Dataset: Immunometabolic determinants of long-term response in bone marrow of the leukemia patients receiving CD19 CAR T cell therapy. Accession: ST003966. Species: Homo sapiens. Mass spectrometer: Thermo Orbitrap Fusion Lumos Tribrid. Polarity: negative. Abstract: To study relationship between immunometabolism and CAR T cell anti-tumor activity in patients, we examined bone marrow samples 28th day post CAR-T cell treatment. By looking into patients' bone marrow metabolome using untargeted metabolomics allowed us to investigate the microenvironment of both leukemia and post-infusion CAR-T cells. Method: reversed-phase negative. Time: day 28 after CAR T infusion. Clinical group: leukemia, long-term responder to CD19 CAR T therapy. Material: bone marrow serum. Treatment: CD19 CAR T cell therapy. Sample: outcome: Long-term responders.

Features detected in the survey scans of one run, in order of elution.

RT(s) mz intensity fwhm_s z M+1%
682 371.0141 1.3e6 84 - -
682 463.0220 1.2e6 49 - -
683 355.1582 4.2e6 3 - -
683 591.4634 1.6e6 8 1 39
683 383.0140 1.5e6 91 - -
683 415.0211 1.5e6 60 - -
683 447.0276 1.5e6 68 - -
683 399.0083 1.4e6 51 - -
683 561.0372 1.3e6 40 - -
683 273.0165 1.3e6 47 - -
683 291.0073 1.4e6 111 - -
684 437.0235 2.3e6 76 - -
684 405.0171 2.4e6 63 - -
684 469.0298 1.7e6 96 - -
684 368.9984 1.7e6 134 - -
684 241.0105 1.4e6 89 - -
684 419.0329 1.3e6 60 - -
684 501.0362 1.2e6 125 - -
684 435.0081 1.2e6 132 - -
685 351.0077 1.5e6 57 - -
686 117.9286 4.1e6 9 - -
686 134.8946 2.5e6 7 - -
686 114.9341 1.7e6 9 - -
686 497.0245 1.6e6 130 - -
686 323.0137 1.3e6 137 - -
686 367.0017 1.3e6 132 - -
686 529.0308 1.3e6 51 - -
686 495.0282 1.2e6 55 - -
686 451.0393 1.2e6 70 - -
687 116.9285 3.4e7 9 - -
687 132.9234 1.1e7 14 - -
687 381.1738 6.3e6 3 1 26
687 265.1478 2.8e6 5 - -
687 359.2076 2.0e6 8 - -
687 245.1030 1.9e6 8 - -
687 145.9236 1.8e6 10 - -
687 133.9236 1.3e6 14 - -
687 281.2484 1.2e6 2 - -
687 349.0110 1.2e6 32 - -
689 473.3639 1.6e6 9 1 35
695 605.2390 1.5e6 4 1 38
696 583.2566 1.1e7 3 1 40
698 473.2827 2.7e6 7 1 32
699 425.3641 3.4e6 4 1 27
699 369.1740 2.7e6 7 1 20
699 173.0455 2.7e6 6 - -
699 457.2266 3.1e6 4 1 31
699 403.3067 1.7e6 2 - -
708 593.4793 3.5e6 12 1 44
726 595.4950 3.5e6 14 1 43
729 178.9937 2.1e6 78 - -
732 455.0144 2.3e6 120 1 13
732 440.9988 2.1e6 66 - -
732 487.0205 2.1e6 122 - -
732 356.9983 2.0e6 97 - -
732 389.0049 1.7e6 118 - -
732 408.9926 1.5e6 76 - -
732 259.0009 1.4e6 130 - -
732 144.9918 1.3e6 78 - -
735 421.0117 1.6e6 111 - -
735 384.9928 1.2e6 122 - -
749 339.2000 1.3e6 22 - -
754 391.1797 2.6e6 5 1 21
754 449.0061 1.6e6 78 - -
754 453.0182 1.5e6 76 - -
755 557.4577 3.0e6 4 1 41
756 374.9891 1.6e6 45 - -
759 471.0086 1.9e6 37 - -
760 325.1845 4.7e6 16 1 22
760 297.1531 2.4e6 14 - -
760 515.0150 2.2e6 52 - -
760 537.0177 2.2e6 35 1 17
760 565.0120 2.1e6 27 - -
760 500.9994 2.1e6 36 - -
760 483.0087 2.1e6 119 - -
760 533.0057 2.0e6 33 - -
760 451.0024 1.9e6 123 - -
760 481.0124 1.8e6 52 - -
760 519.0269 1.7e6 64 - -
760 503.0153 1.7e6 38 - -
760 406.9960 1.7e6 48 - -
760 468.9930 1.5e6 52 - -
760 551.0335 1.4e6 52 - -
760 458.9898 1.3e6 29 - -
760 413.0051 1.3e6 136 - -
760 493.0122 1.3e6 51 - -
760 386.9894 1.2e6 131 - -
760 611.0346 1.2e6 30 - -
761 473.0050 2.0e6 67 - -
761 466.9966 1.5e6 37 - -
762 485.0246 1.2e6 111 - -
762 583.0399 1.2e6 35 - -
762 505.0114 2.2e6 48 - -
762 569.0240 1.9e6 29 - -
762 547.0216 1.8e6 48 - -
762 434.9903 1.2e6 36 - -
763 439.0024 1.8e6 49 - -
763 579.0279 1.5e6 35 - -
763 416.9995 1.4e6 123 - -
763 633.0362 1.3e6 20 - -
766 601.0304 1.5e6 25 - -
766 513.0187 1.4e6 50 - -
767 467.0145 1.2e6 127 - -
768 495.0085 1.3e6 36 - -
769 523.0020 1.8e6 26 - -
769 535.0217 1.5e6 35 - -
771 555.0082 1.8e6 24 - -
771 395.1898 1.7e6 5 - -
771 651.0271 1.2e6 18 - -
771 490.9957 1.8e6 26 - -
771 543.0094 1.2e6 33 - -
771 527.0150 1.2e6 30 - -
772 521.0059 1.5e6 30 - -
773 499.0031 1.9e6 36 - -
773 456.9932 1.3e6 33 - -
773 595.0231 1.3e6 24 - -
774 597.0187 1.8e6 26 - -
774 647.0155 1.6e6 18 - -
774 531.0094 1.6e6 30 - -
774 619.0209 1.6e6 20 - -
774 553.0127 1.5e6 26 - -
774 550.9962 1.4e6 21 - -
774 661.0308 1.2e6 23 - -
774 549.0001 1.8e6 8 - -
774 587.0147 1.7e6 21 - -
774 629.0248 1.6e6 22 - -
774 583.0026 1.5e6 18 - -
774 563.0157 1.5e6 27 - -
774 585.0192 1.3e6 27 - -
774 545.0254 1.2e6 36 - -
774 571.0030 1.2e6 21 - -
775 112.9856 1.1e7 31 - -
775 297.1532 3.9e6 5 1 21
775 488.9995 1.8e6 27 - -
775 615.0091 1.6e6 19 - -
775 581.0066 1.4e6 13 - -
775 130.9925 1.3e6 36 - -
775 463.0024 1.3e6 78 - -
775 605.0055 1.3e6 8 - -
775 637.0116 1.3e6 13 - -
775 369.1740 1.2e6 5 - -
775 248.9605 1.2e6 6 - -
777 328.9039 1.6e6 2 - -
778 408.8473 1.5e6 3 - -
778 331.8288 1.4e6 12 - -
778 478.8305 1.2e6 2 - -
778 410.8431 1.2e6 9 - -
779 192.9288 6.5e6 11 - -
779 194.9243 2.7e6 11 - -
779 558.7736 2.0e6 7 1 37
779 148.9390 1.9e6 11 - -
779 409.8454 1.2e6 10 - -
779 340.8597 1.9e7 7 - -
779 488.7905 6.1e6 7 - -
779 344.8517 4.8e6 7 - -
779 148.9188 2.4e6 11 - -
780 489.7885 1.5e7 7 - -
780 343.8532 1.5e7 9 - -
780 638.7177 9.0e6 7 - -
780 146.9234 5.8e6 11 - -
780 637.7197 5.4e6 6 - -
780 102.9335 3.9e6 11 - -
780 297.8677 3.2e6 9 - -
780 786.6480 3.0e6 5 - -
780 636.7216 2.0e6 5 - -
780 104.9290 1.6e6 11 - -
780 785.6500 1.4e6 5 - -
780 341.8575 3.7e7 9 - -
780 490.7864 2.0e7 7 - -
780 491.7843 1.6e7 7 - -
780 492.7825 9.6e6 7 1 44
780 639.7158 9.4e6 7 - -
780 640.7139 7.7e6 7 1 64
780 788.6444 4.3e6 6 - -
780 787.6463 4.3e6 5 - -
780 789.6426 3.6e6 5 1 67
780 339.8561 2.3e6 8 - -
780 564.7166 2.0e6 7 - -
780 338.8587 1.7e6 12 - -
780 715.6419 1.4e6 6 1 61
780 713.6457 1.3e6 6 - -
781 345.8504 2.1e6 8 - -
781 714.6438 1.6e6 6 - -
783 342.8553 4.7e7 9 - -
783 193.9267 7.7e6 10 1 4
783 149.9369 7.1e6 10 1 3
783 298.8655 5.6e6 8 - -
783 565.7144 2.9e6 6 - -
783 566.7124 2.6e6 6 1 52
783 314.8606 1.2e6 8 - -
783 147.9212 8.0e6 10 1 3
783 307.9075 1.8e6 6 - -
783 103.9314 1.5e6 10 - -
783 485.7713 1.2e6 9 1 23
786 323.8849 4.5e6 5 - -
786 392.8379 4.4e6 12 - -
786 391.8399 3.1e6 13 - -
786 472.8135 2.9e6 5 1 34
786 322.8869 2.3e6 5 - -
786 471.8157 2.3e6 5 - -
786 332.8268 1.9e6 12 - -
786 346.8321 1.8e6 11 - -
786 393.8358 1.7e6 13 - -
787 174.9561 6.9e6 14 1 4
790 689.2615 2.3e6 9 1 64
790 829.5797 2.2e6 15 - -
790 688.2623 2.1e6 9 - -
790 805.5784 1.6e6 15 1 28
790 1035.6638 1.2e6 8 1 58
791 540.3310 6.6e7 11 1 29
791 802.5607 1.3e7 14 1 48
791 828.5763 4.8e6 14 - -
791 830.5908 3.3e6 15 1 45
791 568.3617 1.9e6 15 1 33
791 826.5608 1.8e6 14 - -
791 608.3191 1.7e6 11 1 31
791 854.5912 1.5e6 14 - -
792 480.3098 1.8e7 11 1 26
793 457.2367 1.3e6 16 1 31
794 231.9317 3.7e6 20 - -
798 230.9559 2.0e6 13 - -
800 506.3252 2.4e6 12 1 31
801 566.3463 9.1e6 12 1 31
801 556.3312 2.8e6 7 1 35
804 206.9726 1.9e6 22 - -
804 180.9735 4.6e6 22 1 4
804 154.9742 3.0e6 20 1 3
804 239.9030 1.6e6 22 - -
805 132.8679 2.5e6 14 - -
805 134.8653 2.2e6 13 - -
807 146.9386 4.6e6 13 1 3
808 190.9285 5.7e6 18 - -
808 336.8589 2.3e6 13 - -
809 102.9488 1.6e6 19 - -
811 307.8561 2.9e6 16 1 5
812 235.9261 1.2e7 25 - -
812 145.9308 2.6e6 26 - -
812 352.8537 1.6e6 21 - -
814 225.8974 2.8e6 13 - -
815 115.9207 1.5e6 3 - -
816 215.8684 1.8e6 11 - -
817 129.9363 2.2e6 7 - -
818 173.9262 1.7e6 12 - -
820 119.9074 1.6e6 13 - -
820 163.8975 1.2e6 13 - -
820 144.9235 2.8e6 6 - -
825 117.9284 7.7e6 8 - -
828 197.8080 1.9e7 2 1 2
828 195.8112 1.5e7 2 - -
828 205.8398 4.4e6 3 - -
828 207.8367 4.0e6 3 - -
828 201.8021 1.9e6 2 - -
828 297.7335 1.5e6 3 1 13
828 209.8338 1.3e6 3 - -
828 162.8392 1.3e6 2 - -
828 160.8421 1.2e6 2 - -
828 295.7365 1.2e6 3 1 13
828 341.7189 1.2e6 5 1 21
829 117.9283 1.3e7 8 - -
829 116.9322 1.3e6 6 - -
830 117.9283 1.2e7 2 1 8
830 116.9285 1.1e8 12 1 0
830 216.8537 1.4e7 6 - -
830 115.9210 5.6e6 20 - -
830 114.9343 5.1e6 12 - -
830 261.8509 4.1e6 17 1 13
830 144.9235 3.8e6 15 - -
830 316.7791 3.7e6 5 1 26
830 134.8947 3.5e6 16 - -
830 217.8539 3.2e6 6 1 4
830 132.9235 2.7e6 19 - -
830 256.8464 1.8e6 8 - -
830 287.7759 1.7e6 6 1 25
830 200.8589 1.5e6 5 - -
830 214.8594 1.4e6 6 - -
830 199.8510 1.2e6 14 - -
830 387.7014 1.2e6 4 1 40
831 100.9336 4.4e6 19 - -
831 224.8613 1.3e6 13 - -
836 129.9364 1.6e6 22 - -
836 173.9262 1.3e6 22 - -
839 180.9735 1.3e6 62 - -
840 207.9312 2.2e6 46 - -
840 352.8537 1.7e6 25 1 9
840 239.9031 1.3e6 62 - -
841 225.8974 1.5e6 45 - -
884 116.9285 3.4e6 6 - -
889 116.9286 3.0e6 3 - -
890 198.9364 9.1e6 59 - -
890 172.9372 1.7e6 60 1 2
890 170.9416 1.6e6 58 - -
